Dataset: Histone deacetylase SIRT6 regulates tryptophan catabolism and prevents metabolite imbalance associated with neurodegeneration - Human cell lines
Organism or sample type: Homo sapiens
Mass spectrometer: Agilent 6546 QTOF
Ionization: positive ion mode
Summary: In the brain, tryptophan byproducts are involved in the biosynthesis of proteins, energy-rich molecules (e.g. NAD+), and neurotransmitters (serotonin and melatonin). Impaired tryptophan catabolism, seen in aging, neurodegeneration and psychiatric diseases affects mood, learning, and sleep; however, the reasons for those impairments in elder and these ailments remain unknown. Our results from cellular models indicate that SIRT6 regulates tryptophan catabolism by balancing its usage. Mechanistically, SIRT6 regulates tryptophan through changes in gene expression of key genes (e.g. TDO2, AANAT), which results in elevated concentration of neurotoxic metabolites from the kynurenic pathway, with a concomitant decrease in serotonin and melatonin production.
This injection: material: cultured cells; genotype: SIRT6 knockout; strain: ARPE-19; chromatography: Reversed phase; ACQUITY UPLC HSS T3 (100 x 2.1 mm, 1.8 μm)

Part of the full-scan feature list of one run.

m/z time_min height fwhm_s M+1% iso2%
933.237 8.09 1.8e5 20 - -
174.112 8.09 1.8e5 6 - -
991.626 8.09 1.6e5 19 60 13
990.936 8.09 1.5e5 19 18 41
933.296 8.09 1.5e5 18 32 -
932.764 8.09 1.5e5 19 - -
272.185 8.15 1.7e5 5 - -
272.131 8.22 4.5e5 6 16 -
204.123 8.24 1.8e5 10 13 -
260.185 8.28 8.6e5 5 15 -
304.211 8.28 2.1e5 9 19 -
321.598 8.34 5.2e5 5 33 -
198.127 8.36 5.1e5 5 16 -
291.116 8.41 6.4e5 5 20 -
130.159 8.47 4.8e5 5 9 -
309.128 8.59 1.6e7 6 16 4
331.108 8.59 1.3e6 8 18 6
639.227 8.59 8.6e5 6 39 13
355.063 8.61 1.4e6 6 23 5
617.245 8.61 3.4e5 5 36 -
347.082 8.61 2.7e5 8 20 14
238.107 8.61 1.6e5 5 - -
377.045 8.61 1.6e5 6 24 -
683.216 8.66 1.5e5 5 40 -
353.118 8.68 1.7e7 6 18 4
375.098 8.68 1.2e6 6 19 5
335.105 8.68 1.2e6 6 19 6
705.225 8.68 3.1e5 5 40 -
727.206 8.68 2.9e5 5 39 17
391.072 8.68 2.0e5 5 19 15
218.211 8.84 6.9e5 5 14 -
262.237 8.95 1.6e5 5 - -
185.115 8.99 6.3e6 5 9 -
163.133 8.99 1.8e6 5 9 -
180.159 8.99 3.0e5 5 - -
107.070 8.99 1.9e5 5 - -
201.088 8.99 1.7e5 5 - -
160.042 9.01 7.4e5 5 - -
357.087 9.01 6.9e5 5 20 -
335.105 9.01 5.4e5 5 20 -
229.140 9.22 2.3e5 5 - -
241.068 9.35 1.7e6 5 11 3
236.112 9.35 4.1e5 5 11 -
159.065 9.35 3.5e5 5 - -
257.042 9.35 2.6e5 5 - -
456.125 9.37 1.6e6 5 23 10
332.242 9.39 3.5e5 6 22 -
273.167 9.41 1.5e5 5 - -
288.216 9.47 3.8e5 5 19 -
207.099 9.47 3.3e5 6 - -
669.203 9.51 2.2e5 6 40 -
456.125 9.53 3.3e5 6 24 -
425.137 9.85 3.5e5 5 25 -
246.242 9.87 4.5e5 5 16 -
528.179 9.95 1.2e6 5 30 8
550.161 9.95 9.6e5 5 31 8
353.116 9.95 3.2e5 5 18 -
687.214 10.08 2.7e5 6 39 16
357.088 10.20 5.5e6 5 19 5
335.106 10.20 5.0e6 5 20 5
691.186 10.20 3.3e6 5 37 14
160.042 10.20 1.5e6 5 7 5
373.061 10.20 7.8e5 5 19 12
380.163 10.20 4.4e5 5 23 -
176.070 10.20 3.6e5 5 - -
352.132 10.20 3.3e5 5 20 -
494.140 10.20 1.5e5 5 - -
528.179 10.31 3.8e5 6 32 7
687.214 10.31 3.6e5 6 37 16
360.274 10.31 3.0e5 5 23 -
550.161 10.31 1.8e5 6 31 -
266.172 10.35 6.5e5 6 16 -
244.190 10.35 5.8e5 6 16 -
316.248 10.41 2.9e5 5 20 -
144.138 10.43 1.8e5 5 - -
140.068 10.60 1.8e5 223 - -
506.171 10.70 1.6e5 5 33 -
299.109 10.74 1.5e5 5 - -
213.146 10.79 3.5e5 6 13 -
274.273 10.79 2.3e5 5 22 -
290.268 10.87 1.9e5 5 21 -
207.135 11.14 4.7e5 6 13 -
345.086 11.14 3.3e5 6 25 -
185.153 11.14 1.7e5 6 14 -
227.125 11.20 5.2e5 6 12 -
344.279 11.29 1.7e5 5 24 -
158.154 11.48 6.0e5 6 11 -
272.258 11.48 1.7e5 6 19 -
172.169 11.50 1.8e6 5 12 -
158.154 11.62 7.4e5 5 10 -
271.187 11.70 1.6e5 8 - -
657.233 11.89 2.2e5 172 - -
309.130 11.98 4.8e5 5 16 -
172.169 12.04 3.5e5 5 11 -
258.279 12.21 2.1e5 6 20 -
304.299 12.25 2.6e5 6 24 -
398.241 12.44 4.6e6 5 24 3
393.286 12.44 4.1e6 5 26 4
421.317 12.44 3.9e6 5 28 4
773.493 12.44 1.6e6 5 47 12
376.259 12.44 1.2e6 5 24 3
414.214 12.44 4.7e5 5 25 9
768.536 12.44 3.2e5 5 49 -
796.568 12.44 1.5e5 5 - -
64.034 12.54 2.0e5 9 - -
460.268 12.56 1.8e5 5 30 -
787.959 12.60 1.5e5 179 - -
111.020 12.62 1.8e5 153 - -
186.185 12.69 1.6e5 5 - -
288.253 12.69 1.4e5 5 20 -
209.190 12.73 1.5e6 10 16 1
191.179 12.73 5.3e5 10 16 -
153.127 12.73 2.8e5 10 13 -
135.117 12.73 2.0e5 10 12 -
90.507 12.83 6.2e5 153 - -
91.504 12.83 2.7e5 145 - -
284.331 13.08 7.7e5 9 20 2
249.182 13.08 2.6e5 5 17 -
272.258 13.08 1.7e5 5 20 -
214.216 13.38 5.7e5 5 15 -
299.182 13.42 1.4e5 6 18 -
790.557 13.46 1.8e5 204 - -
64.016 13.63 6.5e6 500 3 -
312.362 13.75 4.8e5 9 26 3
370.200 13.79 3.0e5 5 25 -
347.124 13.79 2.8e5 5 25 -
313.234 13.92 1.7e5 13 20 3
64.034 13.96 2.2e5 86 - -
243.135 14.04 1.7e5 15 18 -
140.068 14.13 3.9e5 98 7 -
269.208 14.38 1.5e5 6 18 -
219.174 14.52 1.7e5 5 19 -
281.172 14.55 1.6e6 5 16 2
259.190 14.55 4.1e5 5 17 -
304.248 14.55 2.8e5 5 22 -
105.042 14.65 1.9e5 440 - -
144.982 14.71 4.3e5 180 5 43
301.140 14.71 3.2e5 6 20 -
279.158 14.71 1.7e5 6 22 -
124.087 14.71 1.6e5 147 - -
324.216 14.71 1.6e5 6 23 -
60.044 14.80 3.8e5 308 - -
256.263 14.84 4.3e5 5 18 -
90.976 14.84 1.6e5 221 - -
270.242 14.86 8.2e5 6 17 2
425.214 15.30 6.0e5 5 24 -
448.289 15.30 4.6e5 5 26 -
644.493 15.46 1.7e5 13 37 9
600.467 15.53 2.8e5 11 33 8
605.422 15.53 2.0e5 11 35 8
556.441 15.57 4.0e5 11 32 7
561.396 15.57 3.3e5 11 30 7
512.415 15.61 5.5e5 11 29 6
517.370 15.61 4.4e5 11 30 6
496.420 15.63 2.4e5 13 31 7
473.344 15.65 7.2e5 13 26 5
468.388 15.65 5.5e5 13 27 5
429.318 15.67 1.1e6 11 25 4
385.292 15.67 6.9e5 13 22 4
408.367 15.67 4.1e5 13 26 4
424.362 15.67 3.9e5 11 25 4
452.393 15.67 2.7e5 13 30 6
380.336 15.69 3.0e5 13 25 4
364.341 15.69 3.0e5 13 25 -
297.239 15.86 3.9e5 6 20 -
341.265 15.88 5.1e5 6 21 -
658.508 16.13 2.3e5 16 38 9
663.463 16.13 1.6e5 16 39 9
614.482 16.17 3.7e5 16 34 8
619.438 16.17 2.5e5 16 - -
417.297 16.20 5.7e5 8 27 4
440.373 16.20 4.2e5 8 29 6
461.322 16.20 1.9e5 8 33 6
412.341 16.20 1.6e5 8 31 6
570.456 16.22 5.2e5 16 - -
373.271 16.22 4.9e5 6 25 4
526.430 16.24 7.3e5 16 32 -
482.404 16.26 7.1e5 16 - -
438.378 16.28 5.5e5 15 - -
378.357 16.30 4.1e5 16 25 -
575.412 16.34 4.2e5 16 31 -
571.459 16.34 1.7e5 16 - -
531.386 16.38 6.3e5 15 29 -
554.461 16.38 1.5e5 16 39 8
487.360 16.40 1.0e6 16 28 6
510.435 16.40 3.2e5 15 29 6
483.407 16.40 2.0e5 16 - -
443.334 16.42 1.6e6 15 27 5
399.307 16.42 1.1e6 16 26 4
422.383 16.42 6.2e5 15 26 -
394.352 16.42 4.9e5 15 - -
466.409 16.42 3.8e5 15 - -
355.281 16.45 6.9e5 16 22 3
350.325 16.45 1.6e5 18 25 -
915.760 16.51 1.6e5 132 67 22
413.265 16.65 3.1e5 8 28 -
436.341 16.65 2.0e5 9 33 7
584.472 16.97 2.0e5 21 36 9
589.427 16.97 1.7e5 20 36 10
540.446 16.99 2.9e5 21 31 6
413.323 17.01 5.1e5 13 24 4
501.375 17.01 4.2e5 14 29 6
545.401 17.01 2.4e5 20 33 8
408.367 17.01 2.1e5 23 28 5
457.349 17.03 6.9e5 14 28 5
496.419 17.03 3.0e5 21 29 6
369.297 17.03 2.8e5 11 25 4
452.393 17.03 2.3e5 21 29 6
102.127 17.11 3.8e5 43 7 -
736.541 17.13 5.1e5 24 52 15
612.503 17.20 2.0e5 10 39 9
568.477 17.24 4.1e5 9 34 7
436.399 17.26 1.1e6 11 28 6
480.425 17.26 9.5e5 9 30 6
392.372 17.26 8.3e5 10 24 4
524.451 17.26 6.9e5 9 33 8
74.096 17.26 1.6e5 39 6 -
938.836 17.28 3.4e5 9 63 24
912.820 17.28 2.3e5 9 59 21
708.511 17.30 3.3e6 16 49 13
721.505 17.34 2.1e5 20 - -
722.507 17.36 1.6e5 18 40 -
122.096 17.41 1.5e5 53 10 4
685.434 17.43 2.8e5 24 46 12
80.948 17.45 1.6e5 11 - -
64.016 17.51 1.3e7 11 3 -
90.976 17.51 2.1e6 8 1 1
158.964 17.51 5.5e5 8 2 -
226.951 17.51 5.3e5 9 4 1
105.042 17.51 4.4e5 11 5 -
132.003 17.51 1.8e5 9 - -
101.071 17.55 2.9e5 55 5 -
701.408 17.55 2.5e5 19 49 19
118.086 17.59 3.6e6 6 6 1
140.068 17.59 1.3e6 16 6 -
156.042 17.59 7.7e5 10 6 10
136.061 17.59 2.8e5 8 6 -
144.982 17.72 9.4e5 26 5 45
239.105 17.74 1.6e5 8 11 5
148.060 17.74 1.5e5 11 7 -
812.539 17.74 1.4e5 11 48 15
308.090 17.76 3.2e5 10 14 6
790.557 17.76 2.9e5 11 50 13
145.170 17.76 2.8e5 9 9 -
223.988 17.78 1.7e5 10 19 5
117.138 17.80 1.7e5 6 - -
184.985 17.89 4.3e6 8 6 38
143.959 17.89 6.0e5 8 4 40
73.532 17.89 2.8e5 8 - -
99.969 17.89 2.4e5 8 - -
188.978 17.89 2.4e5 8 7 30
140.995 17.89 1.7e5 9 - -
151.035 17.89 1.7e5 6 18 19
90.507 17.91 7.7e6 8 - -
91.504 17.91 2.7e6 10 1 5
111.020 17.91 2.2e6 10 - -
112.018 17.91 9.2e5 10 - -
91.008 17.91 5.5e5 10 2 7
92.503 17.91 4.7e5 10 - -
69.993 17.91 3.9e5 10 - -
92.005 17.91 2.9e5 10 - -
111.521 17.91 2.3e5 9 - -
815.919 17.91 1.8e5 11 91 -
70.991 17.91 1.6e5 9 - -
167.012 17.95 2.4e5 10 7 -
181.988 17.95 2.1e5 9 6 -
125.986 17.95 1.6e5 10 - -
81.520 17.97 8.1e5 14 - -
89.008 17.97 5.3e5 10 - -
61.007 17.97 2.2e5 14 - -
657.233 18.16 2.9e5 33 30 8
60.044 18.39 9.8e5 8 3 -
88.509 19.20 3.8e5 60 - -
68.993 19.20 2.2e5 60 - -
89.507 19.22 5.4e6 60 - -
182.985 19.22 1.5e6 61 8 9
110.020 19.22 5.7e5 59 - -
90.008 19.24 5.1e5 61 - -
122.964 19.26 1.7e5 66 - -
141.958 19.29 1.0e6 63 5 -
172.956 19.33 1.5e5 95 - -
